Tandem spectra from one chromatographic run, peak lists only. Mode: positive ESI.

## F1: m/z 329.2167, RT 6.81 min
strong (>30%): 95.0885 118.0751 129.0733 141.0715 149.0601 155.0850 177.0499 181.0819 217.1221 240.9661 262.1482 265.7144 271.1623 273.1593 273.2152 296.1077 309.2154 318.3850

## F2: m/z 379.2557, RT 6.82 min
strong (>30%): 119.0828 124.9899 137.1375 147.1138 164.1051 177.1240 179.9508 197.1689 223.0952 293.1425 297.1943 297.2320 319.0779 339.1463 339.1830 349.3189 361.2136 363.3036

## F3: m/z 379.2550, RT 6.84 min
strong (>30%): 157.0117 225.1600 227.0364 233.1069 235.2113 239.1529 255.1324 257.1199 276.1608 276.1938 277.1936 299.1429 301.1599 326.1988 329.0735 329.1891 338.2490 361.2855

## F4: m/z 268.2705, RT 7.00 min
strong (>30%): 95.0905 100.9638 125.1372 137.0934 139.1164 163.0514 172.0699 174.0020 180.9454 189.8110 209.9422 212.1801 212.2003 219.0739 232.1782 248.1995 265.1472 266.2209

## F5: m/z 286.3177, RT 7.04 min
strong (>30%): 284.3289
medium (5-30%): 98.1023 99.1162 111.1174 198.0999 207.1175 209.1117 213.0440 219.2027 229.0857 249.8599 252.2028 254.1915 262.1828 268.2952 271.2048 284.1612 284.2910

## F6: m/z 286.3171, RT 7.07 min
strong (>30%): 284.3336
medium (5-30%): 114.0634 158.9325 167.1090 174.0960 182.1221 196.1805 203.0665 205.0969 211.0649 225.2164 237.2236 241.0459 247.2090 263.1669 266.2657 284.2051 284.2957

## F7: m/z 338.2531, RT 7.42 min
strong (>30%): 249.1451 319.2207
medium (5-30%): 122.0500 135.0756 135.1380 152.0119 152.0782 155.0847 163.0663 203.0694 209.1132 228.1258 235.1307 279.1948 282.0453 296.0113 310.7181 335.2208

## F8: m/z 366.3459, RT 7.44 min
strong (>30%): 235.1285 252.2284 254.2473 263.1615 268.2293 270.2384
medium (5-30%): 86.1175 95.0850 133.0545 135.1125 163.1154 177.1255 184.2057 236.1277 250.2134 267.1302 279.2245 282.2419

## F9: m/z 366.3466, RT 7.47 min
strong (>30%): 235.1293 252.2334 254.2466
medium (5-30%): 95.0825 156.1472 159.1207 165.1206 184.2023 209.1263 223.1337 236.1336 250.2151 252.2663 268.2261 269.2291 270.2418 282.0953 286.3089

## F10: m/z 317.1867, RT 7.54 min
strong (>30%): 95.0828 102.0925 110.9790 121.0999 123.1144 127.0764 128.9883 149.0937 151.1469 159.1139 162.9848 171.1204 175.1611 185.0559 261.1131 267.2094 279.2324 289.1516

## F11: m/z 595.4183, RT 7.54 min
strong (>30%): 317.1782
medium (5-30%): 221.0808 318.1812 319.1794 335.1885 336.1890
weak (<5%): 104.0747 187.1165 200.1051 271.2050 277.2095 287.1989 311.2548 320.1837 331.2243 351.1775 592.3920 593.3580

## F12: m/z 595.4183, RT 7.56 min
strong (>30%): 317.1772
medium (5-30%): 318.1810 319.1822 320.2101 335.1899 336.1883
weak (<5%): 170.1093 191.0299 223.1008 259.9547 279.1183 282.2878 304.2773 310.7146 351.6955 434.2377 450.2626 494.5761

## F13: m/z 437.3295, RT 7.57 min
strong (>30%): 317.1781 318.1805
medium (5-30%): 109.0988 133.1005 135.8863 137.1303 147.1177 149.1303 163.1495 221.0958 279.2319 280.2408 321.1777 324.2040 335.1890 336.1907 354.0208 434.2419

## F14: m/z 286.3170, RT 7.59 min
strong (>30%): 177.0575 200.0968 247.1340 267.1578 268.1592 268.2968 280.1700 284.2841 284.3361

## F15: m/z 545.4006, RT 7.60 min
strong (>30%): 317.1776 318.1822 335.1869
medium (5-30%): 112.9883 135.1172 150.0845 194.0898 217.1247 225.1119 305.2243 308.0786 317.2527 319.1715 336.1900 343.2299 355.1788 409.1671 543.3766

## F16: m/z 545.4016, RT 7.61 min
strong (>30%): 317.1783
medium (5-30%): 110.1024 123.1166 130.0506 209.1148 231.1295 255.0747 268.1884 273.1806 282.2056 314.2078 316.0414 318.1808 335.1868 337.2012 353.1787 389.1484 542.4233

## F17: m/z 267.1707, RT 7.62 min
strong (>30%): 229.2146
medium (5-30%): 95.0862 102.0928 103.0782 109.1023 111.1149 115.0709 125.1344 137.1267 143.1400 151.0026 173.1572 183.0741 211.2042 227.1139 231.8502 247.2310 250.0616

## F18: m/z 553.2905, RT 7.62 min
strong (>30%): 323.1951
medium (5-30%): 107.0828 116.8626 161.1329 173.1362 179.1051 183.1361 279.2317 282.1233 297.1011 301.1413 318.1984 324.1968 431.1451 432.2409 483.2797 510.3546 527.9849

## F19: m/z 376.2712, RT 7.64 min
strong (>30%): 100.9915 109.1064 123.9639 139.0785 205.0828 207.0278 207.9836 237.1438 249.1969 265.2567 275.0303 294.1685 317.1742 321.0890 329.2534 334.1615 358.3062
medium (5-30%): 206.0819

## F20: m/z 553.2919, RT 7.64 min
strong (>30%): 323.1911 324.2000 497.2111
medium (5-30%): 143.0495 172.0486 184.0124 195.0642 201.9902 205.0794 277.2162 282.1300 283.1375 292.1410 327.1982 329.1742 334.1744 431.2343 551.3572

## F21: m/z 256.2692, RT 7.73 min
strong (>30%): 102.0906 105.0782 108.8862 144.9842 159.0781 169.9589 193.0101 195.1366 204.1259 208.1749 214.1439 215.0302 215.2138 234.1653 234.9303 236.1457 239.1467 253.1460

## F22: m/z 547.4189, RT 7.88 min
strong (>30%): 293.1785 311.1893
medium (5-30%): 167.1062 191.1069 210.0657 232.1079 273.0930 294.1865 297.1711 311.2339 312.1919 329.1956 347.9693 355.1826 370.2139 401.3186 490.2304 545.3694

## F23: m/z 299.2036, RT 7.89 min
strong (>30%): 98.1027 103.0138 150.1385 158.1284 161.1333 168.1555 185.1512 212.0524 220.2159 231.1330 238.2261 239.2268 255.2342 297.2971
medium (5-30%): 104.0790 181.1596 195.1759 279.2186

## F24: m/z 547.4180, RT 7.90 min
strong (>30%): 293.1802 311.1910
medium (5-30%): 107.0480 148.0849 163.0869 178.0948 179.1401 224.0714 294.1851 295.1822 295.2068 312.1893 329.2040 334.2129 363.2439 444.2112 467.7617 545.3610

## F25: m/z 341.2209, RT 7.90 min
strong (>30%): 293.1786 294.1769 299.1739 339.2637
medium (5-30%): 111.1156 123.1081 131.0879 210.1469 221.1377 235.1625 255.1198 263.1686 290.2059 298.0115 312.1833 336.2169 336.6842 339.2358

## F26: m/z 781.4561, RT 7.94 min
strong (>30%): 165.1212 257.2089 265.1207 299.1964 315.1931 382.1840 398.2031 409.1512 429.1419 437.2206 457.2322 493.2715 494.3063 497.2221 538.6942 539.2949 547.4225 779.5100

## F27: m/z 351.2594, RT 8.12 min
strong (>30%): 221.1139 349.2100
medium (5-30%): 58.9877 111.1166 116.0722 123.1166 181.0693 222.1169 230.1411 271.1264 282.9101 304.2375 313.3124 332.7293 333.2465 333.2850 348.2217 349.2520

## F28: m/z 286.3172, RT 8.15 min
strong (>30%): 243.2300 244.2352 284.2933
medium (5-30%): 67.8858 98.0215 102.0884 103.0882 111.1162 128.0699 142.9446 143.0813 145.1109 162.1347 207.2137 214.2147 247.1555 250.1084 261.2470

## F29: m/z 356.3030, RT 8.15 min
strong (>30%): 95.0863 105.0702 122.0940 123.0966 137.0998 169.1577 197.0145 215.0297 219.0966 220.9357 235.2350 244.1734 279.1511 287.2019 317.2770 321.3133 340.2383 354.2852

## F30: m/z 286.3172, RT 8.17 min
strong (>30%): 284.2920
medium (5-30%): 97.0997 130.1255 161.0950 177.1633 181.2047 207.0849 214.2145 216.9164 218.0846 225.2251 243.2312 244.2358 244.8645 248.8827 261.2396 269.2290 284.3311

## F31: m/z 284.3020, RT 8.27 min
strong (>30%): 243.2312
medium (5-30%): 225.2213 228.2294 244.2363 261.2417 264.2376 281.1743
weak (<5%): 97.1058 103.0754 123.1147 135.1125 137.1329 145.1306 201.0583 226.2249 245.1290 245.2407 246.2350

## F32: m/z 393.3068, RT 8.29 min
strong (>30%): 138.0432 177.1251 222.1530 279.1948 287.1947 291.1985 299.1858 314.0813 325.2087 336.1985 367.1643 375.2859 390.2451 391.1932
medium (5-30%): 126.9780 132.1015 151.0689 247.0686

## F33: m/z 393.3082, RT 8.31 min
strong (>30%): 129.9755 149.0953 177.1243 221.1045 222.1567 251.1581 260.2078 265.2007 290.1867 291.1931 325.0807 375.2817 391.2819
medium (5-30%): 128.1577 166.0941 252.1679 335.2985 349.2677

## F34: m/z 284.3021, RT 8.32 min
strong (>30%): 243.2304 244.2341
medium (5-30%): 97.0996 118.0942 125.1389 131.1079 137.1254 149.1398 151.1541 156.1421 225.2204 226.2348 228.2281 229.2360 261.2453 262.2485 267.1280 267.1852

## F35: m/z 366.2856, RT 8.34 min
strong (>30%): 135.1124 149.0354 160.1264 197.2327 222.1148 267.1529 281.1797 282.1784 295.1659 297.1730 299.1895 303.1518 303.1934 325.1708 334.2666 337.1875 343.2518 344.1742

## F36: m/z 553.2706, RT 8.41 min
strong (>30%): 93.0807 105.0741 133.9767 159.1157 220.0760 254.1284 340.1947 349.1063 374.0146 410.3232 418.3402 446.2470 488.3594 505.2451 516.7948 522.7755 551.3520 551.3985

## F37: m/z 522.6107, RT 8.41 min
strong (>30%): 133.1005 167.1039 260.2082 283.0923 304.8905 305.9096 320.7432 333.2051 334.3104 385.0059 437.2454 464.2079 465.3277 479.3434 480.3705 482.3789 488.2143 498.4868

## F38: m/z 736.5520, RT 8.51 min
strong (>30%): 355.2281 404.2918
medium (5-30%): 100.0775 187.0130 247.0742 292.9270 313.1853 356.2283 357.2294 359.2572 405.2968 406.2982 455.3610 535.1240 584.3397 660.3720 733.4390 733.4791

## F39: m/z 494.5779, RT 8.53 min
strong (>30%): 136.9951 181.0842 184.0799 242.2849 242.9623 270.3209 288.9226 307.1186 333.2486 383.1375 383.2271 431.3682 436.3468 437.2827 456.2794 475.4711 478.8316 492.0739

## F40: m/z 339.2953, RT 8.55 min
strong (>30%): 337.1032
medium (5-30%): 51.0055 132.1472 163.0792 165.1366 239.2482 252.1244 253.9765 286.2693 287.2703 289.1725 297.1152 303.2629 307.6808 317.9198 322.1781 331.2104 336.2629

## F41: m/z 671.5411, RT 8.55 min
strong (>30%): 354.2735 355.2268
medium (5-30%): 217.0751 226.9493 273.1098 302.7505 322.2031 336.2532 337.1096 338.1092 339.2816 340.2864 355.2800 356.2249 404.3109 411.2918 547.3578 669.4449

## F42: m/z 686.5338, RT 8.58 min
strong (>30%): 354.2751 355.2271
medium (5-30%): 355.2786 356.2313 357.2287 683.4355
weak (<5%): 123.0770 205.1194 257.1866 291.2132 331.1740 333.2997 361.2169 365.1347 370.3069 454.1818 475.3152 684.4176

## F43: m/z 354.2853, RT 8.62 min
strong (>30%): 121.1000 127.0362 209.0919 224.8403 251.0887 288.9151 291.2234 293.2784 295.2927 307.2025 310.3113 313.3000 315.1683 318.1609 338.1570 352.2332 352.3229 352.3602

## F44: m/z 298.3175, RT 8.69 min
strong (>30%): 228.2311 257.2462
medium (5-30%): 102.0925 108.0819 123.1232 125.0934 144.0534 165.1674 172.1687 187.0839 189.0900 199.2446 211.0793 229.2342 242.2475 258.2451 279.2312 286.2453

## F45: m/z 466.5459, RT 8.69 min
strong (>30%): 129.9871 177.1290 213.1052 215.0942 229.1158 242.2859 243.0089 245.9527 285.2293 318.7076 321.2209 354.2604 363.3379 406.1412 418.3849 425.5104 436.3427 464.2600

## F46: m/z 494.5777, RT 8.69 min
strong (>30%): 116.1065 138.0641 158.1556 191.9966 226.9519 229.8061 248.1047 259.0249 270.3176 288.9251 319.2301 353.2310 395.0558 417.7175 451.6867 459.9809 479.3326 491.3546

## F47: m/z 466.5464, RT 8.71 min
strong (>30%): 111.1196 139.0269 169.0829 175.1138 215.2558 238.1072 313.2772 363.2090 383.2856 397.2781 398.9022 402.6673 441.1534 446.3899 449.3423 463.3120 463.7834 464.4780

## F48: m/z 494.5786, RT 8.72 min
strong (>30%): 109.1002 149.0938 155.1070 182.0442 198.1058 201.0315 208.0915 220.9271 226.0714 226.9442 270.3109 350.2227 351.1805 409.1791 437.2454 458.1857 465.2461 492.3719

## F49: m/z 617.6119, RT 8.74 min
strong (>30%): 320.2923
medium (5-30%): 133.1076 144.0871 179.1747 219.1069 219.1735 258.8588 311.1537 321.2970 324.9167 329.1962 365.1389 447.1604 457.2753 531.2422 540.4144 585.4097 614.3799

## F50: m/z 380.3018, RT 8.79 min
strong (>30%): 295.1916 296.1983 313.2056 331.2140 337.3056
medium (5-30%): 123.1012 135.1158 145.9395 157.1013 159.1173 203.1744 250.2191 296.0867 301.2043 305.7008 322.1492 378.2695 378.3025

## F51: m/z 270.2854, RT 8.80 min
strong (>30%): 171.1154 221.8452 223.2052 231.1750 235.2140 237.1440 254.8586 256.8547 257.2567 261.2559

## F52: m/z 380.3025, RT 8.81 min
strong (>30%): 295.1930 313.2035 331.2156 337.3065 338.3051
medium (5-30%): 151.1520 156.9267 227.2013 250.2601 279.3479 297.2282 302.2173 314.2072 317.9515 332.1163 332.2232 337.2281 339.3311

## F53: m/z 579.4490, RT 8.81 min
strong (>30%): 301.2090
medium (5-30%): 302.2137 334.0871 577.4128
weak (<5%): 137.0232 221.0634 222.0617 239.2357 239.2696 248.0504 286.1580 319.1943 320.2481 320.3016 383.2742 513.3942 576.3441 577.3579

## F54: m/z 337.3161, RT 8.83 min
strong (>30%): 137.1306 276.2162 285.2272 294.2314 295.1939 313.2073 314.2045 335.2561
medium (5-30%): 100.0420 181.1944 257.2444 286.2234 303.2299 315.0134 318.2182 319.3838 331.2192 335.2857

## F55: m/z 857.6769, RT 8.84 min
strong (>30%): 301.2101
medium (5-30%): 221.1140 243.1025 246.0937 254.0401 302.2148 303.2155 311.1363 329.1711 401.1361 412.3221 419.3186 499.3286 546.3157 820.6226 853.4818 854.5045 855.5016

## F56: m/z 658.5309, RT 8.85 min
strong (>30%): 301.2095 380.2915 381.2968
medium (5-30%): 283.1164 285.2242 295.2012 302.2129 314.2050 347.2168 379.2771 383.3123 404.3416 413.3417 422.3594 422.8635 557.5041 655.4218 656.4462

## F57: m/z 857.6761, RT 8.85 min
strong (>30%): 301.2108 302.2144
medium (5-30%): 152.1104 270.0402 295.1974 418.2840 439.2810 459.2979 496.3157 501.3830 579.4294 607.5001 636.3773 734.3955 789.5766 842.5225 855.5220 855.6086

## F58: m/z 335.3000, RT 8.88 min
strong (>30%): 295.1912 303.2318 313.2034 331.2158
medium (5-30%): 123.0792 123.1123 166.1149 193.1152 221.2320 264.1236 276.2191 285.2230 286.2354 294.2317 294.7326 296.1943 332.2215 333.0774

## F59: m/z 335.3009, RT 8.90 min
strong (>30%): 88.0939 149.1037 167.0744 192.1816 234.1380 257.2427 276.2174 276.7198 277.2332 285.2247 286.2255 294.2300 294.7358 295.1942 295.2411 303.2378 333.2348 333.2697

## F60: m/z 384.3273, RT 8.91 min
strong (>30%): 95.0807 133.1053 159.1109 170.9854 173.1312 189.1631 190.1674 276.2069 295.1954 296.1951 299.1736 301.2115 313.2025 313.2388 319.2377 331.2024 360.2509 361.9589

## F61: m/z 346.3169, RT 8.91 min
strong (>30%): 122.0987 185.1348 192.0079 194.1788 241.2378 247.0748 259.1181 264.1367 269.2034 285.9057 301.2097 304.7616 307.7506 313.2080 313.2620 313.7639 329.1888 344.2909

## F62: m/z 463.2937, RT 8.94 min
strong (>30%): 206.0812 226.9461 270.0725 270.3179 311.3149 314.2292 339.3329 355.1940 355.2276 361.2283 366.2614 378.1909 422.2492 425.3507 448.1790 460.3143 461.3167 461.3452

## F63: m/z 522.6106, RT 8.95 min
strong (>30%): 151.0049 181.0171 202.0806 225.1863 243.2228 247.1681 270.3141 283.2361 349.1840 369.2185 399.1841 442.9565 460.3093 481.3517 485.7870 508.1669 519.3600 519.4182

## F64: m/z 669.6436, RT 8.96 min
strong (>30%): 346.3075 347.3115
medium (5-30%): 207.1020 209.1089 324.1558 325.3250 327.2353 327.2807 354.1065 395.2216 396.7027 457.2528 489.3094 585.3718 600.1724 607.3610 666.4286 667.4021

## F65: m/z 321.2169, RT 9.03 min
strong (>30%): 109.0963 117.0760 119.0829 156.1352 161.1307 170.1523 177.1585 178.1001 181.1596 184.8805 205.1967 234.9001 246.9780 247.2442 260.0001 272.1833 319.1419 319.2131

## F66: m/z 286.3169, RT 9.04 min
strong (>30%): 248.2460 266.2554 284.2954
medium (5-30%): 97.0607 100.0877 113.1260 152.8501 160.1318 172.0906 182.1654 195.1674 202.9449 204.1659 220.9334 223.1963 229.9061 240.1912 272.1602

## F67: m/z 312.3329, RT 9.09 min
strong (>30%): 131.1311 158.1533 175.9524 177.1636 180.0441 186.0403 186.1815 187.8198 232.8849 242.2451 243.2550 244.9521 279.2357 287.6886 289.7176 310.2940
medium (5-30%): 181.8753

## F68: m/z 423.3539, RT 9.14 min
strong (>30%): 135.1151 145.1067 156.1361 177.1294 177.8161 216.9200 220.9365 225.1273 274.2723 285.1494 288.9171 297.1430 318.1544 337.1263 382.2158 383.3606 407.6638 410.9735

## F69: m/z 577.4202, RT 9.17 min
strong (>30%): 575.4636
medium (5-30%): 218.0883 237.0771 261.1183 263.1644 273.7849 277.1475 290.2265 291.1932 303.1113 305.1625 376.2575 386.1911 431.2993 464.2478 477.2361 522.6450 575.3599

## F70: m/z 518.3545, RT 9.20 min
strong (>30%): 109.0255 141.0690 148.0385 161.0422 166.0458 185.0833 211.1345 253.0479 276.0845 308.0789 315.2215 330.1789 365.2339 376.2468 403.2151 456.4370 496.4372 516.3434

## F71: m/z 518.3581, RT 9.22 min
strong (>30%): 186.1105 208.1114 210.0655 221.0630 253.0601 270.3151 271.1197 276.0741 277.0823 283.1725 315.1891 389.1717 389.8591 422.3221 451.2146 482.2997 514.9053 516.4126

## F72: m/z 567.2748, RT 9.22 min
strong (>30%): 158.9650 184.8853 198.1112 226.9485 285.1418 345.7969 349.2398 355.2610 422.2512 454.2345 478.2280 503.2427 505.2543 521.2607 564.3464 565.2404 565.4001 565.4794

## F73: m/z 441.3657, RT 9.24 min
strong (>30%): 119.0827 128.0656 129.0495 149.0988 158.9602 163.0740 169.1063 193.9153 204.9798 285.1657 301.1785 317.7387 329.2088 337.2975 346.1898 360.3248 369.2497 439.2956

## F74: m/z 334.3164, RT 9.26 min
strong (>30%): 129.9872 176.0817 197.0931 229.0708 262.1671 277.2529 293.2443 296.1175 296.2443 332.2578 332.3303

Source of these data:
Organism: Cyanobacteria
MS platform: maXis
Preparation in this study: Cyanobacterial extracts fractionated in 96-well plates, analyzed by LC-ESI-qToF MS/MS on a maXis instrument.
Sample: method: LC-ESI-qToF MS/MS, maXis
Study: Cyanobacteria
Accession: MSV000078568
